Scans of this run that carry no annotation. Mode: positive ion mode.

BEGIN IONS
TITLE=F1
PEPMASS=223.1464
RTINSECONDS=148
223.1470 999
205.0924 42
203.0874 62
200.9698 58
193.1348 42
192.1209 69
191.1169 145
188.1151 87
179.1270 51
179.0876 47
178.1192 58
165.1324 49
163.1270 165
154.9924 49
149.1022 49
142.0173 76
141.9595 67
138.9980 51
132.0100 49
122.0867 71
121.0759 67
117.0714 78
END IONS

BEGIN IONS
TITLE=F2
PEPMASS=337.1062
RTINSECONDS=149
337.1090 999
329.7124 105
317.1508 93
305.1974 140
269.1170 97
262.0246 89
255.1739 109
235.1233 89
223.0575 86
211.1051 105
205.1210 101
189.0922 97
179.1577 109
173.1398 109
169.0855 101
165.1342 89
152.0612 86
135.1212 86
131.0900 105
123.0858 124
116.0634 97
104.0686 113
END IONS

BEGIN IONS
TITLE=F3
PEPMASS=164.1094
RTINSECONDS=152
164.1078 999
139.0542 78
95.0159 75
94.0645 183
84.9565 50
END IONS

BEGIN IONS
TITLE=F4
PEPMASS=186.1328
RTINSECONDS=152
186.1318 383
183.0495 109
181.1241 161
181.0168 53
179.9833 90
175.0131 90
163.9624 98
163.1189 999
161.9717 86
150.0560 79
131.9772 113
127.0954 158
127.0751 90
125.1054 86
117.9771 105
102.9723 83
79.0251 146
END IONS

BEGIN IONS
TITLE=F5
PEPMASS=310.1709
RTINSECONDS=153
310.1694 879
293.0177 49
281.1083 45
279.0015 55
275.2028 51
266.9741 69
237.0321 62
232.0837 47
227.1012 47
202.0536 51
200.0423 64
199.0491 115
198.0472 484
179.0539 45
143.9641 51
140.1236 47
138.0240 999
138.0031 67
136.0678 49
135.0022 49
130.9699 55
123.1167 51
END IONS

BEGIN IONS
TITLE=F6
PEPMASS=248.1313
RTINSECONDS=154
248.1273 999
229.1136 131
229.0499 54
228.1045 57
208.0081 80
206.9431 74
202.1212 425
200.1162 71
198.9386 111
193.9994 80
187.0613 77
183.0267 68
160.1116 57
160.0339 77
152.0967 91
149.0555 57
145.1005 57
144.0778 54
128.0650 185
121.0841 63
121.0654 77
120.0690 57
END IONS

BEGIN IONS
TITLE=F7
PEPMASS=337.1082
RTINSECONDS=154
337.1076 999
325.0982 101
313.1137 171
305.0310 129
291.1708 94
291.1221 112
258.1634 112
251.0325 105
238.1526 105
237.0875 91
233.0681 101
227.0322 112
209.1216 105
199.0982 126
183.0199 112
179.0093 101
178.1599 119
158.0543 108
145.0992 112
120.0813 105
105.0479 91
88.0414 108
END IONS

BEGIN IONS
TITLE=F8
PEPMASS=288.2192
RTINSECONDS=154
288.2192 999
270.1947 89
266.1240 107
242.0483 78
225.0784 107
195.0819 92
188.1109 96
188.0840 89
184.9890 111
176.9765 100
176.0935 307
176.0607 81
161.1025 78
159.0923 85
158.0936 78
158.0745 78
146.0999 96
131.0475 111
122.9791 115
116.0742 78
95.0825 85
87.0406 92
END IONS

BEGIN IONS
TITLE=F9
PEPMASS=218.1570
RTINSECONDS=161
218.1571 999
202.1262 74
201.1351 32
194.9543 82
191.1281 33
190.1008 45
176.1097 48
174.0938 95
173.1250 47
173.0980 58
161.0815 54
158.1178 33
146.0624 48
145.1017 112
144.0612 50
134.0449 37
117.0577 41
111.0232 45
END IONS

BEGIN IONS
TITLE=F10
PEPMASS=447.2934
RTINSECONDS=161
447.2934 999
445.2865 126
445.2202 208
432.2200 79
429.0797 69
404.1564 79
382.0725 114
370.9077 92
368.3464 64
339.1545 64
303.2059 72
290.1149 74
277.1572 77
256.1754 77
246.1516 64
243.2287 69
231.1385 69
221.7980 67
149.0624 72
147.1162 64
108.0849 74
93.0698 87
END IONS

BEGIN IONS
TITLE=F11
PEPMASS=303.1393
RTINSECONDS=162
303.1420 999
301.2373 98
301.2098 92
287.1454 95
285.1324 569
285.0850 95
255.0175 101
235.0514 101
211.8750 114
201.9957 92
200.1112 142
182.1024 149
158.0319 104
154.1419 117
154.1226 307
130.0893 95
130.0005 107
127.0534 107
126.0425 180
121.0679 79
91.0532 111
83.0916 133
END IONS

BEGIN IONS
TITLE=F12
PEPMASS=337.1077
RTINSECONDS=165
337.1066 999
335.2483 60
335.2137 120
335.1553 99
317.2107 94
309.0574 68
300.2082 63
296.2565 105
290.1776 76
273.0870 71
259.1535 65
253.1802 63
234.1568 128
232.9747 68
205.0449 68
197.1338 94
182.1579 63
163.1082 71
155.0870 60
148.0943 92
136.0795 73
80.0218 94
END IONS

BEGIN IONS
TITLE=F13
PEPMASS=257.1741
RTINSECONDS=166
257.1725 999
251.0069 57
248.1180 91
238.2388 88
223.0513 74
222.9899 91
221.0013 85
218.9692 54
217.0372 68
213.0695 94
211.0772 85
204.0075 46
199.0258 68
191.0005 74
189.0752 57
183.0186 122
177.0454 57
171.1433 68
171.0563 71
117.0719 57
113.0589 65
97.0996 57
END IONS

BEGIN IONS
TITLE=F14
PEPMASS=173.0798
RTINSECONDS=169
173.0809 999
163.0400 65
155.1014 61
154.9680 84
150.0163 305
146.9970 133
142.9657 80
137.0379 111
119.0847 69
115.9989 80
84.9616 92
END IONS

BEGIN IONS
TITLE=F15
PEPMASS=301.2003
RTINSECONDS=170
301.1982 999
295.0795 58
284.2914 55
282.2101 105
271.0773 75
266.2651 98
264.1259 75
260.1270 60
239.0584 95
227.0728 65
223.1700 63
219.0927 95
215.2099 65
212.0076 68
205.1594 63
203.1339 88
196.1732 65
169.1265 60
138.1341 98
135.0947 68
130.0567 88
119.0856 70
END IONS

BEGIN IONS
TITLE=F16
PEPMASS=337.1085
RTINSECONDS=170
337.1066 999
335.2263 170
335.1774 145
326.1955 70
323.2421 88
313.0347 77
305.9619 75
301.2258 113
261.1335 72
241.1127 66
239.0439 93
221.1540 68
192.9133 79
189.1655 122
187.1118 91
181.1439 68
171.1218 120
163.1455 93
155.0124 70
133.0923 72
132.0109 134
117.0722 125
END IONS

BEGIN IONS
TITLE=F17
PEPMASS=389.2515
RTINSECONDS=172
389.2528 999
387.1869 80
373.2363 41
369.2256 45
355.1380 53
353.2059 67
334.0611 48
301.1793 51
262.9613 47
247.0211 41
224.9426 47
193.1195 50
190.1390 44
179.0562 41
135.1214 41
132.0681 41
131.0865 48
128.0807 42
97.0785 54
86.0287 50
85.0295 83
79.0577 47
END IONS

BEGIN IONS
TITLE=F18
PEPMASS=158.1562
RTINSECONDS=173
158.1556 999
150.0823 54
149.9855 69
149.0067 66
142.0772 49
115.0544 71
102.0953 103
END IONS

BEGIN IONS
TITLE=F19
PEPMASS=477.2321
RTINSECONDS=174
477.2325 433
474.2336 22
423.0643 23
301.0790 21
267.1591 253
266.1557 999
266.0747 29
238.1242 50
210.1312 402
210.1041 40
185.0574 22
167.0888 27
END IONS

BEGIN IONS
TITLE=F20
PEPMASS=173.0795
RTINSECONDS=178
173.0809 999
167.9551 101
157.0139 80
156.0425 94
155.9691 105
152.8219 56
151.9351 77
150.0154 157
149.9404 175
132.0055 196
104.0088 133
84.9607 66
END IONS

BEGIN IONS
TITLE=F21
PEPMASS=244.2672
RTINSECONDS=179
244.2662 999
234.0666 82
227.2316 50
226.9909 37
224.1296 119
220.9744 46
205.1247 50
204.9746 34
199.9973 80
197.0013 41
192.9828 73
186.1282 53
169.0730 73
145.0696 64
144.0582 50
142.1565 39
137.1089 41
135.0585 46
132.0903 46
119.9484 48
END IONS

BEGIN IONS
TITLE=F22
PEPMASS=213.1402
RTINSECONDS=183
213.1417 999
197.9976 47
195.1475 34
188.0302 90
183.1344 84
172.9921 51
167.0257 49
166.0818 41
165.0759 75
143.9995 58
135.1197 54
130.0876 49
129.0685 56
126.9158 36
123.0719 39
122.0857 264
121.0802 43
120.0885 58
105.0530 150
85.0642 51
END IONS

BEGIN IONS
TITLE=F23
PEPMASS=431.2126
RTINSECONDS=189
429.2263 535
415.2085 99
393.1818 62
383.1643 62
334.6800 62
316.1575 72
313.1662 68
308.8791 62
308.1343 64
307.0638 62
297.1364 467
281.1378 103
254.0656 72
234.1400 66
161.1336 62
137.0865 64
135.0800 134
134.0671 219
133.0680 999
119.0884 227
109.0278 64
78.9789 70
END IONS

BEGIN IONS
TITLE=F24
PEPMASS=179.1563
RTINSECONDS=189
179.1563 999
175.9999 64
171.0534 56
154.9453 51
143.9789 46
135.0907 74
132.0745 67
125.0566 41
123.0946 69
122.0831 102
121.0858 49
104.9855 59
96.0774 51
91.0585 69
END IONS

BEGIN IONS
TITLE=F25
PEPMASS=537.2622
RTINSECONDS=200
537.2601 35
437.2103 22
436.2046 21
435.1918 22
416.2141 148
415.2130 755
282.1418 40
281.1394 115
185.0775 20
147.0688 50
135.0817 262
133.0652 23
124.0600 87
123.0565 999
120.0895 119
120.0706 24
119.0870 938
118.0823 24
111.0435 28
83.0508 27
END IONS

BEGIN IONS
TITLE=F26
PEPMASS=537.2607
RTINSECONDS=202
437.1870 33
416.2177 194
415.2139 947
282.1475 30
281.1404 114
184.0768 52
147.0670 30
135.0816 219
135.0110 25
129.0571 28
124.0600 102
123.0572 879
119.0869 999
118.0855 45
115.0551 22
111.0481 21
107.0861 23
91.0576 45
END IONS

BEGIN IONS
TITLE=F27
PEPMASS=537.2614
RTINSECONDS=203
511.8300 42
437.2014 34
417.2180 76
416.2138 173
415.2137 764
407.3215 36
295.1240 35
281.1408 163
274.1718 29
217.1283 42
184.0750 29
173.1004 30
147.0669 57
135.0816 193
134.0686 43
129.0535 86
124.9635 32
124.0594 69
123.0563 999
120.0916 138
119.0868 824
103.0380 46
END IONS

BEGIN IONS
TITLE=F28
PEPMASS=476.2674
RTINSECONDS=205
476.2624 375
467.0451 56
454.9416 67
442.4917 71
437.1910 58
434.1722 83
432.5168 58
416.2182 169
415.2125 870
317.1023 54
308.0886 67
300.1143 110
281.1434 244
263.0854 54
239.0894 56
185.0139 60
162.1399 54
145.0500 69
136.0831 96
135.0808 429
129.0555 67
119.0858 999
END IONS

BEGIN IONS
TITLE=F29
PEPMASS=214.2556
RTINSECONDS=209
214.2577 999
190.9689 109
190.0010 92
182.9486 58
177.9962 99
177.0168 72
172.9603 61
157.0107 85
152.9849 85
149.9401 269
130.9960 82
100.9920 65
86.0993 92
85.1013 130
85.0672 65
END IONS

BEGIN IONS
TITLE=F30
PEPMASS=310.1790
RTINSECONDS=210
310.1832 999
290.9420 35
252.9915 59
251.1540 38
249.0866 31
245.0825 30
242.0426 38
237.0328 31
236.2480 40
231.9937 41
219.0706 60
209.1410 35
192.9875 50
189.1256 33
183.1387 43
183.0393 34
165.1256 39
147.1165 30
140.1448 34
123.0229 28
115.0585 54
88.9892 30
END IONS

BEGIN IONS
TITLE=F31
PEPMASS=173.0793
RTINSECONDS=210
173.0822 999
154.1353 102
150.0157 171
148.0124 73
133.9318 195
132.9308 126
132.0973 97
132.0049 146
131.9334 81
104.0121 126
88.0296 114
END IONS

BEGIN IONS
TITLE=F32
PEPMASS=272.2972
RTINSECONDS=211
272.2954 999
243.1970 35
233.1174 64
230.2449 61
230.0914 42
229.9900 84
215.0932 48
214.0682 206
209.0348 74
189.1641 52
181.0032 81
150.0481 77
142.0190 71
136.0838 64
135.0858 74
END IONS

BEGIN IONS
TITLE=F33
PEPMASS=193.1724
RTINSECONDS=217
193.1719 999
183.0243 66
177.1146 45
168.9504 34
167.0688 47
166.0074 50
165.0554 55
151.0134 45
150.9394 73
146.9987 58
146.0841 87
135.0470 155
128.9890 73
123.0931 199
122.0849 47
97.9881 47
84.9591 73
END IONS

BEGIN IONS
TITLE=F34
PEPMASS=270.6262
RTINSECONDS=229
269.1147 363
253.3044 236
251.2030 581
246.9898 345
240.1220 345
230.9981 617
219.0607 527
210.9719 745
209.9575 418
203.0128 636
192.9598 436
190.9633 382
184.8099 418
177.1100 491
172.9533 363
154.9431 636
153.1048 509
140.9827 400
136.9332 999
120.0216 491
118.9245 872
END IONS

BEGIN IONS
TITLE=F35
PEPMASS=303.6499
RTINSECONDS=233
285.1897 755
273.1081 366
256.2124 466
252.1010 533
247.2927 388
219.9938 366
201.0401 899
198.9705 966
198.2211 755
191.1865 411
184.0734 999
180.9633 777
172.9512 899
168.0902 455
159.0472 377
154.9435 755
136.9312 422
121.1054 388
112.9908 444
104.1083 455
101.0405 366
88.0299 366
END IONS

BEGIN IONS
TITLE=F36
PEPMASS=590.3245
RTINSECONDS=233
590.3207 999
588.2999 97
588.0507 55
587.8212 213
587.3126 215
587.2301 52
568.3317 59
533.2546 62
532.2511 148
531.2515 849
521.1979 112
505.2380 108
503.1812 94
487.2266 46
479.1940 66
368.1433 62
323.1045 45
264.0752 56
184.0705 77
173.0191 49
104.1095 372
86.0953 70
END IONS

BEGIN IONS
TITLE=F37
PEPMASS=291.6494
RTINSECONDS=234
283.1403 468
262.1146 516
249.0841 387
244.9584 387
244.0289 468
240.1007 435
234.9627 387
228.9809 725
227.0612 725
219.9521 484
216.9832 774
204.8886 548
184.0766 999
178.0155 500
146.1067 468
139.0752 500
136.9331 822
132.0154 403
105.1122 532
99.0823 596
98.9744 516
93.0714 967
END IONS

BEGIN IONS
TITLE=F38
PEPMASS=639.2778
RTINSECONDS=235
639.2805 999
636.2686 24
621.3726 24
560.4166 23
560.3831 44
559.3864 92
543.1259 25
520.3373 27
519.3392 47
450.6705 28
433.3169 25
389.0913 56
359.1703 26
346.0615 23
332.8475 24
317.0258 44
232.0350 23
231.0755 26
221.1390 35
212.9823 36
181.1091 30
177.1292 26
END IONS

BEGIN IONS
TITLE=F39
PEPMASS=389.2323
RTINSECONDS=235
389.2301 999
387.3391 88
387.2136 141
386.3347 75
375.0352 58
367.0806 65
364.6596 98
349.2018 55
331.2223 55
319.1399 83
316.0977 81
311.1193 53
306.9613 55
306.3225 70
298.1172 73
296.9696 81
293.2189 86
286.2787 60
248.9540 93
164.0863 53
149.1200 60
122.0095 91
END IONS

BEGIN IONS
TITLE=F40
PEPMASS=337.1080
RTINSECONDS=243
337.1058 999
308.6867 75
308.0761 82
306.1374 63
302.1113 94
294.0090 70
275.9941 67
267.0151 67
263.9350 63
256.8249 53
193.0120 60
184.9729 75
184.0646 53
179.0524 60
176.9485 70
153.0954 60
152.0580 63
147.1184 53
145.1046 87
119.0793 67
108.0129 63
99.9818 55
END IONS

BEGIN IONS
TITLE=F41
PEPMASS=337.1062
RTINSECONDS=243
337.1031 999
335.1950 228
335.1489 124
319.2877 136
307.9562 80
304.2387 88
300.7486 136
297.1457 76
294.2911 76
277.1177 84
268.2241 72
264.9742 128
263.9860 104
262.1058 140
257.1981 92
195.1183 76
177.1177 124
157.9106 80
146.1131 84
133.0881 200
125.0084 64
121.0825 104
END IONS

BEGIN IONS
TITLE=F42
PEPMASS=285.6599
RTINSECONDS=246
277.1591 999
276.8640 333
268.1596 209
258.0518 141
250.9991 130
246.9773 147
245.1293 158
241.0430 152
231.0803 130
226.0560 152
212.9858 181
198.9784 164
184.0739 390
184.0522 192
167.0513 164
165.9804 130
159.8297 147
136.9316 310
119.9286 158
104.1075 265
99.0804 135
81.0686 282
END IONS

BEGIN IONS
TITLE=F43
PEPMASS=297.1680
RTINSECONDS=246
293.1728 275
285.7835 283
285.1438 511
279.2433 268
277.1594 999
276.8875 244
274.0100 417
271.8913 291
264.1113 315
257.2466 315
246.9872 252
240.2457 307
239.2464 315
186.0672 252
184.0724 551
168.1472 291
167.0458 268
166.0276 283
138.1360 228
137.0480 268
136.9368 228
95.0849 268
END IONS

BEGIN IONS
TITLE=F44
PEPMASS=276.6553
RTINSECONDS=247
274.0210 295
264.1727 409
256.0023 884
241.1909 197
212.9464 393
184.0760 999
165.1607 327
164.0575 393
163.0148 720
151.1448 376
137.1379 229
104.1102 688
87.0425 475
85.1013 376
END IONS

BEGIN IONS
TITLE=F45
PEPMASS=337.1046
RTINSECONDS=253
337.1041 999
335.2304 97
331.2222 97
322.2483 74
314.9832 80
313.9700 107
301.1082 94
299.1566 111
261.0044 114
256.9711 107
248.9890 74
223.0552 77
191.1116 77
184.0696 67
181.0502 77
162.1140 107
157.1056 87
136.0624 64
133.0810 111
131.0869 67
93.0553 67
89.0563 131
END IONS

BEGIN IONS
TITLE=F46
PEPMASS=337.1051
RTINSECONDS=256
337.1055 999
329.2005 103
313.2067 73
306.0347 73
291.2038 142
271.1209 98
259.8291 122
251.1635 78
251.0265 171
221.0830 83
205.1289 103
201.1202 98
194.9347 98
192.9912 98
187.0780 132
175.0359 122
161.0928 88
154.9449 93
151.0972 108
149.0151 98
134.0530 157
96.0168 142
END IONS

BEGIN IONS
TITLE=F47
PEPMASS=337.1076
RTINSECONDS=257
337.1039 999
327.1777 92
320.2061 89
318.9334 92
317.0700 74
315.1504 105
303.2218 59
299.2320 62
299.1470 86
282.9979 102
276.1317 55
249.1459 80
246.9993 99
243.2157 65
229.2153 55
211.9456 126
201.9374 89
171.0824 59
163.1552 55
145.0990 65
137.1336 74
99.9774 89
END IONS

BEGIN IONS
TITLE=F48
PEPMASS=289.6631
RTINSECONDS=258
286.0074 491
285.1248 440
283.1161 559
280.8443 390
274.1532 762
270.2492 356
270.0158 390
262.1456 525
256.0030 999
254.0023 372
245.2554 339
244.2555 390
240.0962 643
230.9568 390
206.9628 593
186.9243 390
184.0717 406
179.9278 339
162.9484 423
125.9790 390
81.0706 390
81.0521 491
END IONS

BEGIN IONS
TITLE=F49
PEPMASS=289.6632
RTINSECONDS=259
287.8802 767
272.1990 571
265.2574 802
255.9966 713
255.9806 624
251.0416 999
250.2310 589
240.1020 856
223.0990 517
217.0355 571
215.9488 660
213.0322 767
188.9247 981
184.0787 802
183.9284 500
179.0538 802
173.0446 553
123.1176 535
107.0896 571
104.1076 517
102.0916 535
86.0964 589
END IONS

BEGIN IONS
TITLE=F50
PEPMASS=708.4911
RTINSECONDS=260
708.4887 999
692.4693 41
691.4575 34
647.4389 41
596.2761 18
544.3416 25
541.3306 42
522.3532 17
311.2201 19
278.2227 56
277.2183 155
242.9496 21
234.1992 21
233.1936 160
231.1766 19
177.1151 58
165.0934 35
147.0849 28
133.0877 189
121.0645 40
104.1058 32
89.0618 128
END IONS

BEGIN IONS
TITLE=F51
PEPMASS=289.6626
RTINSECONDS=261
288.1435 366
282.0143 394
272.1518 999
271.2198 352
268.9731 464
265.0196 436
262.9696 352
256.0111 703
252.9417 366
246.9577 450
231.0175 450
214.9415 366
211.9319 492
184.0728 352
181.0271 422
165.0349 380
148.1217 703
133.0112 338
113.0618 647
109.1130 408
97.1035 408
95.0702 422
END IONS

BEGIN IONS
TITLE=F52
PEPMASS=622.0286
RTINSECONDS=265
622.0320 999
620.4369 367
603.4150 75
541.0087 39
539.9957 71
477.9839 54
415.9649 44
391.9786 40
385.9370 46
351.9644 42
331.9636 72
321.2413 38
289.9450 57
287.9520 64
277.2196 43
268.9862 46
267.9519 38
263.9510 51
233.1978 58
177.1145 44
165.0950 51
133.0854 140
END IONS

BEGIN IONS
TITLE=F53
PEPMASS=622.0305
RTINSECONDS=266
622.0314 999
620.4355 194
620.3227 28
604.4208 40
539.9980 66
476.0012 28
394.3340 31
393.9710 59
377.2512 31
353.9626 30
349.2272 29
311.9370 25
291.9419 51
287.9555 26
277.2199 32
274.9380 32
269.9446 34
256.0842 37
247.9375 32
246.9176 45
233.1942 45
216.2309 27
END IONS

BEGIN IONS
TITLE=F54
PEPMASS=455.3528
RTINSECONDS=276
455.3505 999
439.3469 106
438.3154 131
437.3466 120
419.3427 95
397.3207 122
371.3197 100
313.2143 100
289.2197 156
287.2302 111
274.1886 95
261.1879 175
244.1931 106
215.1746 97
199.1423 122
173.1328 122
163.1491 117
149.1366 111
148.1303 134
121.1015 128
119.0872 206
95.0796 106
END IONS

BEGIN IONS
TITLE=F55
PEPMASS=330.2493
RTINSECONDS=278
330.2487 999
328.2318 57
313.2208 112
311.3193 57
297.2388 57
295.2838 57
295.0696 55
293.0262 86
287.1922 63
284.2986 55
283.8759 55
283.2450 73
269.2552 60
264.9908 70
260.1649 57
254.9948 86
246.9916 55
227.2601 107
226.2587 206
169.1059 55
134.0319 68
106.0481 70
END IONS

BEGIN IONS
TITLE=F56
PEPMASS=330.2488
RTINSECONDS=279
330.2475 999
326.1130 48
326.0627 52
300.8951 51
299.9120 46
284.2900 43
278.0231 48
269.0400 43
265.0035 85
262.9482 46
259.0306 71
246.1120 55
207.2139 62
192.9816 108
168.9834 55
149.0618 142
149.0135 80
145.9861 46
137.0084 54
124.0789 42
97.0241 54
76.0237 55
END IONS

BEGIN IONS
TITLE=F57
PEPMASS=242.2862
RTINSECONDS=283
242.2886 999
220.0381 65
219.1958 72
214.0293 137
205.9840 59
205.0183 65
204.0129 103
188.1084 90
188.0603 93
183.1787 165
177.9070 56
118.9820 87
113.0644 81
END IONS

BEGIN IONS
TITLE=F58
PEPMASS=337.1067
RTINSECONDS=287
337.1043 999
335.2115 108
334.0031 83
319.2841 64
318.9200 80
312.1531 67
311.0978 118
295.1753 76
292.0370 111
283.8886 67
280.0008 140
264.8929 73
248.0879 111
248.0003 67
238.0336 102
220.2104 118
218.9709 105
206.2331 64
199.9974 92
185.1306 80
167.0693 67
149.0094 64
END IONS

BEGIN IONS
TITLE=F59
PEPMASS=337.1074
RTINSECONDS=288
337.1096 999
335.2215 219
312.9991 73
306.3065 108
294.2381 142
294.2069 88
287.0790 81
278.2477 85
267.9517 123
267.0423 85
232.9102 92
227.0969 146
193.0650 100
188.0554 127
184.9873 104
179.0300 100
177.1265 88
170.1102 108
151.1502 73
140.9213 73
109.0338 69
85.1039 123
END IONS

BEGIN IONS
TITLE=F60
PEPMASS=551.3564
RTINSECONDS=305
551.3572 999
549.2932 17
548.4079 17
548.3563 24
548.3032 21
531.3879 16
528.4885 17
489.2944 14
466.2611 14
465.2383 18
461.2638 14
425.2155 25
419.1165 14
367.3210 32
336.2788 15
244.1345 13
242.2379 14
240.9990 14
214.0229 19
184.0752 188
171.1397 13
156.0881 14
END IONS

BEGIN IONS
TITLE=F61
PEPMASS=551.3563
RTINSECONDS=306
551.3552 999
549.8134 16
549.3027 20
548.4045 23
548.3607 49
548.3006 25
535.3260 15
478.3312 19
461.2580 31
389.0902 16
380.3302 29
371.1263 15
368.3270 20
367.3254 41
293.2929 25
274.1255 17
208.0023 28
187.0638 15
185.0766 23
184.0759 197
171.0654 15
104.1053 16
END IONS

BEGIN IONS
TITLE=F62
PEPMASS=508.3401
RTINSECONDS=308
508.3380 999
506.3336 85
505.3295 27
491.7320 20
491.3395 38
490.3297 142
447.2927 20
443.2301 23
388.8704 32
368.3254 37
367.3285 321
339.2955 28
336.3343 54
327.2052 31
216.0632 24
205.1712 20
140.0684 57
137.0462 194
137.0187 19
136.0638 188
118.9241 35
84.0850 25
END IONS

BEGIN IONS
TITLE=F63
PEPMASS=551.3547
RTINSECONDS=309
551.3585 999
549.2751 61
548.4077 91
548.2800 77
535.3500 43
528.0278 38
471.5260 45
424.7741 43
380.3350 45
367.3230 103
367.1493 38
302.9669 45
237.1167 50
208.9121 42
184.0779 107
173.0228 66
152.0555 51
149.0976 47
142.0621 34
136.0651 38
125.1317 35
106.0476 35
END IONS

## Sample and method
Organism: Mus musculus
Acquired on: maXis
Preparation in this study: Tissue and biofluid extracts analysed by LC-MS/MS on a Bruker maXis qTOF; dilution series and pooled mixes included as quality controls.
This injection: treatment: poly I:C, Streptococcus; material: brain
Data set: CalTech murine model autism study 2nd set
